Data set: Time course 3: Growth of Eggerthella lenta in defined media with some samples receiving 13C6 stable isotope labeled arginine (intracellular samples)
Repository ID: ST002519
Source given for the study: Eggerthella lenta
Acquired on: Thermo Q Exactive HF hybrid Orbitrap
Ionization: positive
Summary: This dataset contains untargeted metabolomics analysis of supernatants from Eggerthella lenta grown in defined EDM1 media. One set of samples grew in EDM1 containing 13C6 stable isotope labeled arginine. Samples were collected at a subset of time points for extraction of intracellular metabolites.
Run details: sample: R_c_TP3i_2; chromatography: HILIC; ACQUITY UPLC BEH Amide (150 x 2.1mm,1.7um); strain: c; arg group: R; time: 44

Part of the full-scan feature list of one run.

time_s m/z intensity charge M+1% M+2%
626 215.0773 5.1e4 - - -
626 133.0318 4.8e4 - - -
626 118.0883 3.9e4 - - -
626 223.0546 3.5e4 - - -
626 88.0758 2.1e5 - - -
626 214.0603 1.2e5 - - -
626 119.0856 8.1e4 - - -
626 195.1230 4.4e4 - - -
627 214.1262 7.1e4 - - -
627 196.1194 6.4e4 - - -
627 220.9344 4.6e4 - - -
627 230.0856 3.5e4 - - -
627 134.1176 3.5e4 - - -
628 214.2099 5.7e4 - - -
628 86.0601 2.3e5 - - -
628 152.9474 4.3e4 - - -
629 198.1769 2.5e5 - - -
629 196.1799 1.5e5 - - -
629 159.0266 5.3e4 - - -
630 132.1044 6.0e4 - - -
630 230.8902 5.5e4 - - -
630 132.1079 3.7e4 - - -
630 74.0986 3.6e4 - - -
631 88.0758 2.4e5 - - -
631 214.9722 2.0e5 - - -
631 213.2125 1.8e5 - - -
631 231.1303 7.6e4 - - -
631 196.2192 6.9e4 - - -
631 232.1143 6.5e4 - - -
631 218.9837 5.4e4 - - -
631 206.0668 3.6e4 - - -
631 518.3183 3.5e4 - - -
632 214.0350 2.4e5 - - -
633 159.0265 4.1e4 - - -
633 136.9314 3.7e4 - - -
634 70.0653 2.4e5 - - -
634 106.0498 3.5e4 - - -
634 214.0282 1.4e5 - - -
634 214.0567 1.1e5 - - -
634 204.9185 4.7e4 - - -
634 214.9169 3.8e4 - - -
635 214.9776 9.8e4 - - -
635 195.1231 4.8e4 - - -
636 88.0758 2.5e5 - - -
636 271.9171 8.8e4 - - -
636 78.0422 6.8e4 - - -
636 185.0230 4.7e4 - - -
636 88.9527 4.2e4 - - -
637 60.0446 4.7e5 - - -
637 143.9970 2.7e5 - - -
637 86.0601 2.7e5 - - -
637 113.9638 2.0e5 - - -
637 200.0744 6.3e4 - - -
637 298.8780 5.7e4 - - -
637 214.2101 5.4e4 - - -
637 148.1122 4.4e4 - - -
637 106.0495 3.9e4 - - -
638 214.0315 3.7e5 1 13 -
638 61.0399 1.8e5 - - -
638 196.1795 1.6e5 - - -
638 196.1561 8.5e4 - - -
638 214.1336 6.1e4 - - -
639 167.0129 5.3e5 1 6 -
639 87.0918 2.1e5 - - -
639 101.0791 1.6e5 - - -
639 159.0266 5.8e4 - - -
639 95.0492 5.4e5 - - -
639 120.1035 4.4e5 - - -
639 196.1190 6.0e4 - - -
639 150.1278 4.6e4 - - -
639 355.8561 4.0e4 - - -
639 155.1180 3.9e4 - - -
640 196.1656 3.4e5 - - -
640 214.0674 3.4e5 - - -
640 198.1813 1.5e5 - - -
640 216.0809 1.4e5 - - -
640 197.1681 9.8e4 - - -
640 218.0844 3.7e4 - - -
640 161.0265 3.5e4 - - -
640 154.0445 3.5e4 - - -
641 323.8884 4.4e4 - - -
641 196.2229 4.3e4 - - -
641 179.0643 3.8e4 - - -
641 78.0422 6.3e4 - - -
641 118.0883 3.9e4 - - -
641 106.0499 3.8e4 - - -
643 60.0446 4.9e5 - - -
643 150.1127 5.2e4 - - -
643 288.1965 3.6e4 - - -
645 214.1157 2.1e5 - - -
645 195.1229 5.5e4 - - -
645 228.2328 4.7e4 - - -
645 215.0735 3.7e4 - - -
645 196.1805 1.9e5 - - -
645 215.1049 1.5e5 - - -
645 214.0416 8.4e4 - - -
645 198.1958 8.1e4 - - -
645 215.1088 6.3e4 - - -
645 214.1343 4.7e4 - - -
645 200.1639 3.4e4 - - -
